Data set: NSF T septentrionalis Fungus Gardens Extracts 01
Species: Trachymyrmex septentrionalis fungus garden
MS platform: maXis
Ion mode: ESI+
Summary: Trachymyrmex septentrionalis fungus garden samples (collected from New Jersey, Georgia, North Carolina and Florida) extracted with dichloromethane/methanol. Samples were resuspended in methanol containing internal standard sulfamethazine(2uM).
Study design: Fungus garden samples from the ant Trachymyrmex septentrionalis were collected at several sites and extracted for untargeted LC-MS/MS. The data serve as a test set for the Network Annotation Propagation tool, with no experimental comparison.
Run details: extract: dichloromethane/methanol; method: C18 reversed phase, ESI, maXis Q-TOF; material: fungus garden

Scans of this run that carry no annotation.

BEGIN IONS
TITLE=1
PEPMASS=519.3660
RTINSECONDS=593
207.1835 17
214.0420 7
227.0236 11
235.1646 9
249.0337 6
251.0518 26
254.0818 6
271.1858 10
281.2992 11
288.1196 9
295.1136 6
307.1051 21
308.1021 6
357.2394 7
363.1645 14
364.1715 27
390.4010 5
407.2415 32
408.1076 10
408.2348 16
408.2634 11
413.3399 5
432.1837 8
459.3523 8
473.3956 10
517.2966 6
517.3857 23
519.3622 100
END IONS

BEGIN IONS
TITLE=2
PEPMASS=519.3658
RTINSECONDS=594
189.0989 18
189.1640 15
207.1776 14
251.0461 29
253.1786 36
254.0833 16
295.1232 17
295.2242 22
307.1115 34
308.1111 14
363.1732 11
388.3979 9
393.3083 12
396.9989 14
407.2352 43
408.2408 13
408.4281 18
409.2490 15
443.7563 20
454.4234 11
471.4674 11
472.3067 17
490.3896 12
494.4945 11
516.3464 9
517.3813 22
517.4571 13
519.3679 100
END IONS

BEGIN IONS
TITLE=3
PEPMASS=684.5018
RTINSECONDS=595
177.0665 28
216.1448 17
232.1446 18
247.1337 19
260.1600 25
261.1460 25
262.2007 18
270.1059 19
291.1234 29
303.1875 16
309.1307 47
310.1339 16
315.1695 20
324.1476 22
340.2125 22
354.2169 26
382.2245 100
384.2235 17
400.2362 32
494.3575 48
512.3555 40
519.3662 100
520.3600 46
586.4919 18
624.4848 61
626.4352 21
648.5797 17
666.6085 17
END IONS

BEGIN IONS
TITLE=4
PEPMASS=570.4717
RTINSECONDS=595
182.0775 7
189.1049 8
207.1357 9
219.1722 9
224.1974 7
227.1071 11
230.0977 9
231.1348 9
239.1599 9
252.9584 9
262.2587 9
280.0866 11
287.2473 11
310.3506 10
315.2012 8
317.2220 8
355.0662 8
371.2546 8
416.3557 8
452.4336 8
474.2789 8
533.2660 8
534.4551 21
552.4601 100
553.4592 18
554.4567 8
568.4971 7
570.4679 52
END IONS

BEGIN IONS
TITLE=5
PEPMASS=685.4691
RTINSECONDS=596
177.0633 4
177.0972 4
178.0573 5
183.1220 4
210.0777 7
231.1282 4
235.1304 10
245.1176 8
249.1061 5
251.1214 5
271.0999 5
282.2777 4
292.1230 5
294.2007 6
308.1492 4
309.1316 34
310.1354 6
382.2224 10
384.2408 4
494.3449 6
519.3616 14
520.3676 7
545.3546 4
585.4894 6
589.5204 4
616.5634 4
627.4342 5
685.4684 100
END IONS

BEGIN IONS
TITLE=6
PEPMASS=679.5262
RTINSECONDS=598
177.0643 6
189.0282 5
233.1282 5
241.1928 6
279.1321 27
280.1298 6
297.1467 7
306.1403 8
307.2042 8
353.2107 16
391.2573 100
392.2582 31
409.2811 7
465.3311 25
466.3305 9
483.3443 5
505.3368 10
507.1176 5
512.2726 6
521.3863 8
522.3969 6
563.5031 8
567.3999 5
568.3902 5
595.4683 27
596.4726 5
676.5091 6
679.5260 20
END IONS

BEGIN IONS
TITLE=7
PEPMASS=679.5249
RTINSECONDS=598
205.1318 7
234.1006 4
242.1945 4
251.1357 6
279.1344 13
283.0938 4
292.1409 4
307.2106 4
308.2113 4
353.2103 11
354.2107 6
363.2676 7
370.1115 5
391.2583 100
392.2601 30
409.2732 15
437.3363 9
465.3304 27
466.3363 4
483.3441 16
521.3931 23
521.4416 4
522.3867 5
551.3492 4
567.4010 8
595.4673 14
596.4767 5
679.5314 24
END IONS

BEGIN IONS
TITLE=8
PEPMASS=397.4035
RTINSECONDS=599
252.1796 2
260.1231 3
287.1106 2
323.2589 8
324.2653 3
329.2014 2
338.1322 3
357.2749 3
369.2635 2
379.3066 2
394.3468 33
395.3497 100
END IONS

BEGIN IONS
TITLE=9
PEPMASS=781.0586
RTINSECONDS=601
184.0751 95
203.1264 36
223.0643 29
224.0616 30
267.0078 30
299.0622 67
300.0620 29
301.0647 39
355.0696 81
356.0676 96
357.0691 100
358.0673 32
359.0286 34
371.1038 76
372.0992 39
373.0924 34
374.0992 25
429.0838 58
431.0879 30
436.2886 33
445.1232 25
447.1152 41
449.3045 35
705.5423 77
719.5577 23
722.6252 94
723.6273 32
779.5312 38
END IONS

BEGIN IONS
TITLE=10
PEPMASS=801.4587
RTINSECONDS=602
198.0783 5
209.0759 4
245.0810 5
261.1071 5
283.2758 4
293.0997 15
309.0977 13
311.1127 19
347.1569 4
366.1532 4
367.1910 6
368.1859 4
391.3276 5
472.1525 14
474.1592 5
505.2771 4
515.3005 4
522.1884 5
533.2556 35
534.2560 18
592.2668 36
593.2751 100
594.2778 37
741.5416 6
742.5432 5
745.4755 4
799.6028 5
801.4525 71
END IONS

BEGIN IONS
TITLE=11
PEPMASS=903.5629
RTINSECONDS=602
219.1698 5
236.2395 6
281.1674 6
309.1367 12
369.1596 13
503.2399 5
505.2315 5
516.9541 5
547.2397 5
575.2671 6
605.2377 12
606.2559 13
607.2547 79
608.2536 36
609.2635 16
622.2322 7
623.2446 23
624.2581 29
625.2646 100
626.2664 33
627.2690 20
867.5408 5
873.5590 9
885.5533 10
886.5518 12
887.5430 6
901.5414 11
903.5624 69
END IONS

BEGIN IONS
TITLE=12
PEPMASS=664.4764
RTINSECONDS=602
232.1315 9
233.1171 6
255.2010 6
260.1717 6
278.1453 11
307.1426 6
316.1871 8
319.2058 6
336.2115 10
380.2025 16
396.2424 11
440.2307 29
441.2372 10
449.3464 7
473.2278 11
492.3325 8
508.3666 8
509.3728 7
510.3355 10
515.2375 6
552.3547 61
553.3499 26
554.3545 7
575.2522 6
576.2899 10
604.4575 13
605.4658 6
664.4767 100
END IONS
